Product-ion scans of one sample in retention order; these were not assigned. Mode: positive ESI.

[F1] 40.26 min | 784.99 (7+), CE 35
m/z 770.977 = 999; 928.640 = 277; 773.982 = 223; 908.837 = 159; 1937.731 = 104; 1943.310 = 98; 860.738 = 93; 740.379 = 92; 757.598 = 85; 768.560 = 81; 854.341 = 69; 1963.966 = 66; 1972.103 = 65; 924.838 = 63; 1988.954 = 63; 1983.588 = 57; 774.756 = 55; 691.057 = 55; 751.463 = 53; 893.274 = 50; 950.449 = 47; 909.651 = 42; 1979.946 = 42; 978.251 = 40; 1980.797 = 40; 1003.069 = 39; 1952.479 = 39; 811.176 = 38; 790.893 = 37; 1947.809 = 37; 857.877 = 36; 1996.443 = 34; 687.720 = 33; 1929.693 = 32; 905.054 = 32; 1971.434 = 31

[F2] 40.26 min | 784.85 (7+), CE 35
m/z 770.932 = 999; 1986.657 = 240; 928.529 = 188; 773.969 = 174; 908.810 = 139; 1003.190 = 109; 768.441 = 103; 893.076 = 98; 854.465 = 84; 1978.189 = 84; 1990.933 = 80; 1987.983 = 75; 1996.280 = 67; 860.644 = 63; 751.448 = 63; 924.633 = 62; 740.004 = 60; 862.631 = 58; 760.419 = 58; 1995.530 = 54; 691.138 = 51; 666.937 = 50; 802.636 = 48; 771.933 = 47; 752.793 = 43; 1993.750 = 41; 691.848 = 40; 909.525 = 39; 790.556 = 38; 1982.064 = 38; 948.421 = 38; 873.330 = 37; 905.506 = 36; 1980.731 = 36; 834.056 = 36; 918.430 = 35

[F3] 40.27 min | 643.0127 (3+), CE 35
m/z 818.787 = 999; 631.736 = 261; 819.698 = 155; 790.273 = 100; 292.143 = 52; 695.052 = 38; 635.654 = 35; 810.151 = 33; 621.570 = 27; 685.076 = 24; 683.779 = 22; 625.879 = 20; 627.038 = 19; 820.567 = 17; 349.356 = 17; 1921.882 = 14; 275.061 = 14; 521.908 = 14; 791.215 = 13; 579.008 = 13; 583.176 = 12; 669.500 = 12; 686.057 = 12; 1914.960 = 12; 722.199 = 10

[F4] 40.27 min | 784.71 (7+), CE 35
m/z 770.901 = 999; 928.448 = 266; 908.854 = 214; 774.105 = 177; 768.431 = 135; 1996.079 = 127; 691.296 = 95; 1981.037 = 90; 1968.956 = 90; 1994.928 = 88; 802.665 = 69; 1931.750 = 66; 860.282 = 64; 1003.106 = 61; 751.493 = 60; 1971.293 = 59; 978.555 = 58; 790.644 = 56; 1958.088 = 54; 1999.691 = 54; 892.977 = 53; 1951.414 = 51; 1993.055 = 50; 771.820 = 48; 858.747 = 43; 740.302 = 43; 1948.553 = 39; 757.508 = 38; 857.759 = 36; 1917.318 = 36; 854.055 = 36; 1996.950 = 36; 833.175 = 35; 950.175 = 35; 854.687 = 34; 1938.543 = 34

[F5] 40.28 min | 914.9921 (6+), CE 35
m/z 899.260 = 999; 948.296 = 313; 928.683 = 217; 1997.469 = 190; 896.268 = 133; 1950.817 = 91; 1976.144 = 89; 833.318 = 89; 1996.122 = 75; 751.442 = 73; 1003.164 = 61; 1973.018 = 60; 1984.479 = 59; 1110.360 = 56; 893.512 = 50; 1999.216 = 50; 1044.938 = 47; 1111.104 = 47; 1028.722 = 46; 854.549 = 41; 1048.719 = 39; 1998.450 = 37; 1030.922 = 34; 720.490 = 33; 1958.092 = 33; 1021.695 = 33; 1988.239 = 33; 687.888 = 31; 1944.288 = 30; 857.883 = 29; 1955.318 = 27; 900.876 = 26; 752.553 = 26; 1999.889 = 26; 1986.993 = 25; 1025.846 = 24

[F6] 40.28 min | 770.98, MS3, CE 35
m/z 691.416 = 999; 757.563 = 924; 751.694 = 392; 760.502 = 358; 682.152 = 355; 687.951 = 330; 667.182 = 229; 754.896 = 186; 746.054 = 171; 451.064 = 154; 692.675 = 148; 762.238 = 137; 738.380 = 115; 705.107 = 110; 642.607 = 105; 361.370 = 101; 755.772 = 95; 740.847 = 85; 455.391 = 81; 761.457 = 77; 576.945 = 76; 634.329 = 74; 618.758 = 73; 425.937 = 70; 524.339 = 60; 486.015 = 58; 626.468 = 54; 733.356 = 54; 673.956 = 54; 416.960 = 52; 412.316 = 51; 734.685 = 50; 552.372 = 49; 470.013 = 47; 523.368 = 47; 759.102 = 45

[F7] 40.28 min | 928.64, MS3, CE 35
m/z 908.831 = 999; 905.289 = 393; 901.648 = 162; 902.956 = 147; 793.920 = 135; 859.764 = 96; 671.944 = 86; 827.823 = 81; 913.273 = 79; 910.033 = 61; 854.397 = 54; 687.525 = 50; 720.820 = 47; 551.067 = 47; 827.143 = 35; 866.656 = 32; 741.421 = 28; 805.650 = 23; 636.694 = 20; 788.498 = 19; 581.488 = 11

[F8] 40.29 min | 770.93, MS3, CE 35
m/z 691.204 = 999; 757.472 = 517; 681.947 = 442; 751.633 = 391; 682.685 = 226; 376.324 = 196; 752.728 = 195; 626.735 = 190; 740.781 = 188; 692.297 = 187; 760.418 = 181; 754.771 = 170; 758.077 = 163; 494.575 = 159; 712.064 = 145; 688.595 = 132; 585.590 = 129; 643.115 = 114; 687.622 = 97; 736.577 = 91; 553.058 = 84; 454.962 = 83; 426.336 = 72; 721.410 = 70; 586.686 = 67; 674.839 = 66; 720.541 = 65; 726.998 = 64; 509.547 = 60; 715.099 = 58; 731.319 = 56; 737.861 = 53; 461.419 = 44; 633.851 = 44; 711.460 = 42; 761.342 = 41

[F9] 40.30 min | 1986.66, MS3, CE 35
m/z 1976.370 = 999; 1942.232 = 394; 1962.146 = 342; 1900.926 = 329; 1940.358 = 329; 1889.261 = 299; 1969.541 = 280; 1874.116 = 250; 1965.802 = 219; 1925.295 = 209; 1873.122 = 205; 1941.486 = 199; 1982.836 = 186; 1978.814 = 179; 1860.338 = 168; 1971.868 = 165; 1963.187 = 160; 1926.086 = 125; 1938.635 = 116; 1959.695 = 115; 1953.572 = 105; 1973.158 = 93; 1798.903 = 92; 1977.937 = 92; 1980.367 = 84; 1906.709 = 81; 1903.769 = 77; 1948.934 = 67; 1927.813 = 62; 1912.158 = 59; 1929.166 = 59; 1963.994 = 59; 1952.786 = 56; 1954.868 = 54; 1812.766 = 51; 1932.420 = 50

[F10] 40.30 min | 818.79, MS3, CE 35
m/z 809.991 = 999; 644.589 = 561; 752.777 = 413; 801.769 = 410; 810.851 = 376; 743.867 = 323; 685.054 = 318; 577.306 = 296; 762.087 = 206; 685.736 = 158; 480.215 = 153; 635.642 = 153; 801.139 = 136; 594.583 = 128; 452.502 = 128; 464.212 = 119; 627.560 = 117; 645.588 = 115; 532.143 = 99; 549.451 = 89; 674.514 = 80; 761.141 = 76; 725.275 = 75; 579.088 = 75; 742.065 = 68; 578.225 = 64; 793.079 = 60; 626.781 = 60; 759.490 = 56; 788.674 = 54; 522.567 = 54; 337.373 = 51; 516.438 = 51; 509.436 = 49; 436.425 = 48; 521.799 = 48

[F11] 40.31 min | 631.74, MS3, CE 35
m/z 314.175 = 999; 522.205 = 959; 513.543 = 421; 620.048 = 410; 524.260 = 384; 601.749 = 302; 595.468 = 299; 545.003 = 289; 522.962 = 258; 496.636 = 236; 579.274 = 229; 525.033 = 181; 606.677 = 156; 594.044 = 149; 297.059 = 147; 606.073 = 140; 440.375 = 134; 526.089 = 102; 417.448 = 98; 527.467 = 97; 596.348 = 97; 520.598 = 95; 587.349 = 86; 286.170 = 84; 614.780 = 81; 569.949 = 78; 622.755 = 71; 400.399 = 71; 199.896 = 69; 607.712 = 63; 284.082 = 60; 623.598 = 58; 506.320 = 55; 512.425 = 54; 610.667 = 42; 507.470 = 41

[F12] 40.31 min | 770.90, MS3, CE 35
m/z 691.335 = 999; 757.329 = 568; 762.354 = 174; 751.525 = 171; 646.873 = 152; 740.600 = 144; 692.396 = 132; 728.908 = 126; 716.268 = 106; 609.035 = 100; 575.929 = 99; 662.987 = 98; 460.994 = 96; 752.616 = 94; 759.928 = 93; 754.847 = 91; 682.604 = 90; 634.875 = 86; 687.617 = 84; 681.772 = 81; 376.796 = 79; 725.355 = 78; 595.169 = 65; 450.888 = 63; 585.472 = 63; 426.201 = 60; 537.241 = 58; 760.534 = 57; 577.578 = 54; 688.260 = 52; 735.134 = 50; 411.759 = 49; 449.806 = 49; 502.465 = 48; 445.306 = 47; 417.384 = 46

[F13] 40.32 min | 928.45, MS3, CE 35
m/z 908.827 = 999; 905.168 = 529; 827.458 = 321; 909.524 = 267; 854.570 = 244; 895.929 = 221; 918.656 = 149; 893.284 = 111; 688.124 = 110; 794.698 = 106; 638.045 = 95; 664.219 = 68; 902.160 = 66; 387.516 = 54; 676.661 = 52; 681.192 = 44; 910.495 = 27; 798.089 = 27; 609.115 = 26; 691.075 = 23; 714.453 = 18; 914.138 = 15; 543.585 = 13

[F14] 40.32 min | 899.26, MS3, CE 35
m/z 751.481 = 999; 833.509 = 798; 859.801 = 589; 873.433 = 555; 687.429 = 431; 860.708 = 392; 861.876 = 374; 691.083 = 356; 627.560 = 354; 832.798 = 292; 854.533 = 277; 752.443 = 249; 862.789 = 245; 828.127 = 238; 876.370 = 217; 876.979 = 213; 889.739 = 182; 878.253 = 181; 855.252 = 179; 633.562 = 167; 660.529 = 165; 808.568 = 157; 740.676 = 148; 828.910 = 146; 869.815 = 145; 886.095 = 128; 849.911 = 127; 733.122 = 125; 844.233 = 123; 787.803 = 120; 829.662 = 117; 834.305 = 111; 846.548 = 109; 857.330 = 104; 799.319 = 97; 682.111 = 97

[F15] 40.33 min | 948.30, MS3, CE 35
m/z 928.716 = 999; 925.180 = 162; 860.272 = 119; 854.064 = 88; 861.291 = 52; 642.908 = 31; 575.900 = 28; 887.437 = 26; 845.789 = 22; 639.284 = 19; 862.043 = 19; 827.027 = 17; 741.622 = 15; 938.123 = 14; 551.068 = 13; 446.325 = 11; 691.976 = 10

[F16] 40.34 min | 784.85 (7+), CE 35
m/z 770.951 = 999; 928.514 = 195; 908.899 = 174; 1971.339 = 122; 768.398 = 118; 1965.689 = 112; 773.956 = 110; 757.440 = 83; 691.211 = 70; 751.479 = 62; 854.015 = 60; 1972.834 = 50; 772.302 = 48; 860.364 = 45; 892.752 = 44; 774.624 = 44; 802.626 = 41; 1983.923 = 41; 924.824 = 39; 854.766 = 38; 1880.420 = 37; 844.346 = 37; 870.844 = 36; 948.521 = 34; 833.161 = 33; 797.151 = 33; 978.876 = 33; 905.517 = 32; 740.750 = 31; 1987.369 = 30; 1978.745 = 30; 739.955 = 29; 909.731 = 29; 978.153 = 28; 1003.103 = 28; 850.631 = 27

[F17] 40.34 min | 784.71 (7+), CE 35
m/z 770.960 = 999; 928.545 = 318; 908.895 = 218; 774.100 = 119; 768.344 = 105; 854.307 = 96; 691.265 = 77; 1985.728 = 75; 1002.951 = 59; 1976.192 = 58; 1997.627 = 57; 905.395 = 56; 751.444 = 49; 860.536 = 49; 826.961 = 47; 802.720 = 47; 790.537 = 45; 833.433 = 45; 1994.072 = 45; 760.390 = 44; 757.595 = 42; 1856.062 = 42; 765.983 = 42; 772.142 = 40; 924.613 = 37; 740.223 = 37; 687.687 = 37; 1053.772 = 35; 889.282 = 34; 948.384 = 33; 1965.244 = 32; 1939.040 = 32; 1923.477 = 31; 870.695 = 31; 828.993 = 31; 949.836 = 31

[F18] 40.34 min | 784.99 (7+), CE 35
m/z 770.941 = 999; 908.983 = 247; 774.019 = 236; 1905.435 = 187; 928.384 = 170; 768.331 = 148; 1992.124 = 144; 1974.746 = 97; 1958.635 = 73; 1993.463 = 70; 1983.162 = 70; 1912.550 = 68; 757.816 = 66; 691.247 = 65; 751.473 = 63; 1985.934 = 60; 833.326 = 59; 1948.406 = 55; 854.749 = 54; 893.022 = 51; 1955.932 = 47; 760.330 = 45; 1996.865 = 43; 929.106 = 42; 948.368 = 42; 860.292 = 42; 1002.931 = 41; 712.010 = 38; 889.204 = 38; 766.236 = 37; 774.827 = 37; 1967.895 = 37; 1972.518 = 36; 1944.557 = 36; 802.773 = 34; 769.031 = 32

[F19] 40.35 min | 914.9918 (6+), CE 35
m/z 899.255 = 999; 948.360 = 236; 928.626 = 181; 896.235 = 165; 1110.429 = 102; 1840.125 = 95; 751.495 = 79; 833.091 = 57; 1028.923 = 56; 1963.198 = 51; 1937.030 = 50; 1003.444 = 43; 1048.366 = 39; 1025.155 = 38; 1111.387 = 36; 1988.212 = 35; 977.687 = 35; 1044.585 = 34; 833.840 = 34; 1991.789 = 31; 687.851 = 31; 1030.654 = 31; 1079.851 = 29; 752.582 = 29; 1974.013 = 29; 892.843 = 28; 1904.856 = 27; 901.236 = 25; 1031.490 = 25; 858.374 = 25; 720.539 = 20; 1069.302 = 20; 1990.769 = 19; 902.505 = 19; 1104.389 = 19; 1022.022 = 19

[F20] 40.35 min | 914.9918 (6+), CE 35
m/z 899.171 = 999; 948.288 = 201; 928.586 = 126; 1965.604 = 117; 1110.470 = 83; 896.233 = 78; 751.638 = 62; 1981.209 = 49; 1999.501 = 48; 833.396 = 48; 1899.522 = 42; 860.440 = 40; 1028.676 = 39; 1990.512 = 37; 900.115 = 35; 1024.962 = 34; 1003.162 = 34; 893.430 = 34; 1995.622 = 33; 901.933 = 31; 944.638 = 28; 1044.663 = 26; 1104.578 = 25; 687.708 = 24; 1030.890 = 23; 1072.916 = 22; 892.507 = 22; 1029.987 = 21; 1048.377 = 21; 1022.001 = 21; 949.853 = 20; 900.905 = 20; 828.631 = 20; 853.151 = 19; 896.949 = 19; 1973.687 = 19

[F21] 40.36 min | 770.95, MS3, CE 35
m/z 691.111 = 999; 757.680 = 535; 760.168 = 401; 691.804 = 353; 687.805 = 271; 752.422 = 242; 740.489 = 231; 751.268 = 212; 754.416 = 192; 636.546 = 155; 681.925 = 148; 627.214 = 146; 706.026 = 134; 646.928 = 117; 585.879 = 115; 756.716 = 110; 750.232 = 104; 731.726 = 98; 730.065 = 95; 606.268 = 94; 712.179 = 91; 666.751 = 90; 746.440 = 86; 618.914 = 84; 737.398 = 82; 741.473 = 82; 701.977 = 82; 552.589 = 78; 733.659 = 76; 445.874 = 74; 683.310 = 72; 722.972 = 70; 379.365 = 58; 361.178 = 55; 376.395 = 53; 656.635 = 53

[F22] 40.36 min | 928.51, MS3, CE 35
m/z 908.884 = 999; 860.850 = 111; 827.398 = 107; 720.584 = 90; 901.485 = 71; 909.955 = 61; 905.464 = 60; 874.464 = 59; 815.301 = 53; 833.932 = 47; 688.104 = 46; 826.226 = 39; 828.192 = 33; 911.484 = 31; 820.968 = 25; 405.299 = 23; 732.135 = 23; 629.522 = 20; 441.873 = 19; 913.084 = 18; 858.210 = 18; 869.474 = 17; 862.586 = 17; 919.323 = 12; 690.380 = 11

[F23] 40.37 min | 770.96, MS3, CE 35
m/z 691.121 = 999; 751.512 = 483; 757.593 = 468; 754.446 = 328; 762.572 = 171; 727.255 = 150; 594.349 = 112; 451.035 = 102; 663.610 = 92; 734.004 = 92; 760.268 = 87; 752.501 = 85; 735.893 = 73; 309.687 = 73; 585.854 = 70; 692.800 = 62; 687.515 = 61; 618.559 = 56; 755.087 = 55; 731.630 = 55; 425.944 = 54; 669.389 = 52; 737.231 = 51; 705.210 = 51; 740.915 = 50; 461.024 = 47; 507.577 = 46; 605.425 = 45; 472.189 = 42; 623.453 = 40; 521.456 = 40; 527.012 = 40; 441.828 = 39; 490.405 = 39; 683.034 = 37; 377.069 = 36

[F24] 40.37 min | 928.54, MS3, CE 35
m/z 908.874 = 999; 720.289 = 176; 905.679 = 164; 506.994 = 115; 794.302 = 94; 775.037 = 89; 860.479 = 84; 827.517 = 79; 869.962 = 75; 918.210 = 67; 739.859 = 44; 488.984 = 35; 526.151 = 31; 909.648 = 31; 754.602 = 26; 500.404 = 24; 643.447 = 24; 371.361 = 23; 856.482 = 21; 913.422 = 20; 802.376 = 18; 900.881 = 14; 314.691 = 12

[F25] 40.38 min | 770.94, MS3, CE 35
m/z 690.910 = 999; 757.764 = 980; 691.824 = 799; 734.541 = 586; 688.288 = 519; 751.477 = 436; 682.305 = 344; 461.264 = 326; 586.298 = 320; 760.346 = 308; 752.670 = 249; 701.072 = 218; 450.990 = 195; 755.534 = 183; 576.867 = 180; 683.786 = 178; 754.909 = 167; 616.420 = 164; 733.616 = 143; 628.470 = 138; 712.721 = 134; 608.546 = 127; 675.887 = 119; 643.210 = 119; 619.632 = 106; 684.586 = 96; 471.601 = 94; 570.425 = 93; 376.752 = 91; 731.189 = 91; 431.385 = 87; 687.384 = 87; 694.688 = 86; 442.237 = 83; 645.475 = 77; 494.446 = 77

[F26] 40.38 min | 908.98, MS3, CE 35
m/z 827.122 = 999; 691.120 = 603; 889.526 = 402; 849.656 = 355; 740.701 = 324; 721.031 = 300; 581.560 = 237; 691.890 = 201; 821.327 = 186; 738.221 = 170; 793.846 = 164; 797.135 = 163; 895.242 = 123; 574.734 = 119; 751.884 = 85; 770.582 = 83; 484.360 = 66; 463.046 = 53; 421.018 = 26; 831.576 = 22

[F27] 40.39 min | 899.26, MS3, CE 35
m/z 751.478 = 999; 687.655 = 981; 833.911 = 616; 833.291 = 444; 827.493 = 351; 681.823 = 285; 876.177 = 268; 849.804 = 259; 859.781 = 252; 796.924 = 239; 815.760 = 225; 688.551 = 224; 361.551 = 185; 828.926 = 172; 752.455 = 167; 691.296 = 158; 501.490 = 149; 797.947 = 145; 877.009 = 140; 860.787 = 133; 794.391 = 123; 863.021 = 113; 740.902 = 112; 450.960 = 110; 626.815 = 105; 618.576 = 105; 779.255 = 100; 861.462 = 99; 627.484 = 96; 799.740 = 90; 724.696 = 88; 683.278 = 88; 811.224 = 78; 585.533 = 77; 495.375 = 72; 560.019 = 72

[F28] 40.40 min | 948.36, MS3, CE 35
m/z 928.706 = 999; 860.562 = 246; 854.636 = 130; 925.324 = 128; 929.436 = 92; 914.149 = 87; 551.496 = 61; 815.602 = 59; 861.503 = 58; 835.727 = 48; 935.417 = 39; 740.333 = 37; 827.654 = 30; 542.374 = 27; 883.881 = 26; 930.318 = 21; 936.227 = 20; 386.514 = 19; 681.537 = 17; 811.476 = 17; 834.554 = 16; 907.895 = 16; 941.204 = 16; 683.554 = 14; 709.703 = 13; 779.560 = 13; 664.312 = 13; 918.155 = 12; 665.289 = 12; 893.474 = 11

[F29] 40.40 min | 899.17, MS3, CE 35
m/z 751.543 = 999; 860.254 = 812; 687.730 = 666; 691.264 = 639; 829.110 = 605; 852.985 = 539; 833.966 = 534; 833.157 = 457; 752.732 = 340; 854.060 = 315; 681.544 = 310; 815.206 = 220; 861.431 = 202; 873.400 = 202; 723.134 = 187; 855.225 = 172; 829.873 = 157; 484.265 = 156; 585.559 = 154; 740.697 = 154; 626.854 = 150; 844.243 = 134; 803.979 = 133; 763.771 = 127; 797.596 = 121; 666.592 = 118; 848.015 = 111; 856.106 = 99; 675.866 = 97; 785.306 = 92; 720.626 = 90; 265.423 = 84; 586.594 = 84; 858.690 = 84; 753.517 = 82; 862.327 = 82

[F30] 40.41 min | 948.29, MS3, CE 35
m/z 928.862 = 999; 860.244 = 512; 928.238 = 269; 925.029 = 198; 935.765 = 134; 854.191 = 111; 918.630 = 107; 687.454 = 89; 922.125 = 87; 789.397 = 75; 873.180 = 68; 740.126 = 68; 714.946 = 54; 828.238 = 51; 860.976 = 43; 898.609 = 41; 682.552 = 33; 833.959 = 33; 929.750 = 33; 690.946 = 31; 797.713 = 29; 541.781 = 23; 846.431 = 22; 910.545 = 21; 931.261 = 18; 692.528 = 18; 519.843 = 17; 468.090 = 14; 836.815 = 11; 727.605 = 10

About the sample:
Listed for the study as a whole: food metagenome, blank sample
Instrument: LTQ-FT (Thermo Fisher Scientific)
This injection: food: Cheese (Parmesan); organism: food metagenome
Project: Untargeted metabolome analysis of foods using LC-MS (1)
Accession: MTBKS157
